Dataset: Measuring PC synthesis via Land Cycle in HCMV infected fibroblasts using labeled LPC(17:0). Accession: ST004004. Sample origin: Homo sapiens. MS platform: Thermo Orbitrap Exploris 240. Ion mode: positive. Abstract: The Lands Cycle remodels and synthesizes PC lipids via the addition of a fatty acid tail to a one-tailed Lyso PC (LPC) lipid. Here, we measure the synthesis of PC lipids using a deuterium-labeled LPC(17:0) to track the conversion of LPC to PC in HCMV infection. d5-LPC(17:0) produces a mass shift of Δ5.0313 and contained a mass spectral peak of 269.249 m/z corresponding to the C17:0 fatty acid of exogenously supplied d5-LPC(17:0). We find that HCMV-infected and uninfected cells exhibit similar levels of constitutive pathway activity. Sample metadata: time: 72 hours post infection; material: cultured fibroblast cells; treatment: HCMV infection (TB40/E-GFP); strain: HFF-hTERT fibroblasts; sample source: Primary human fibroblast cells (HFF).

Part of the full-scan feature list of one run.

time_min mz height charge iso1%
9.82 768.7067 5.1e5 1 59
9.82 509.4563 4.9e5 1 36
9.82 740.6757 4.7e5 1 51
9.82 719.5581 2.2e5 1 62
9.82 780.7068 1.2e5 1 53
9.82 725.6389 1.1e5 1 45
9.82 856.7142 1.0e5 - -
9.82 771.5713 7.9e4 - -
9.82 681.6020 6.1e4 - -
9.83 537.4876 3.3e5 1 32
9.83 754.7273 9.1e4 - -
9.83 887.7280 6.3e4 - -
9.85 635.5969 2.0e5 1 42
9.85 675.5892 1.4e5 1 40
9.85 670.6338 9.5e4 - -
9.87 948.7410 1.5e5 - -
9.87 662.6807 1.1e5 - -
9.87 680.6912 7.0e4 - -
9.87 700.2519 5.6e4 - -
9.87 1428.3702 5.4e4 1 69
9.89 451.4873 1.3e5 - -
9.89 696.6495 6.8e4 1 50
9.89 473.4691 6.6e4 - -
9.90 685.4140 5.7e4 - -
9.91 760.6441 6.4e4 1 39
9.93 932.7900 5.3e4 - -
9.94 724.6445 8.9e4 - -
9.96 886.7248 1.1e5 - -
9.96 912.7402 7.9e4 - -
9.96 1416.9902 5.8e4 - -
9.96 974.7562 5.2e4 - -
9.97 722.6651 7.0e4 - -
9.97 727.6203 6.0e4 - -
10.00 915.7638 1.3e5 2 124
10.00 915.2630 7.2e4 - -
10.04 661.6170 6.3e4 - -
10.04 884.7534 5.4e4 - -
10.05 679.6018 9.3e4 1 63
10.05 1000.7717 5.4e4 - -
10.07 913.7438 5.3e4 - -
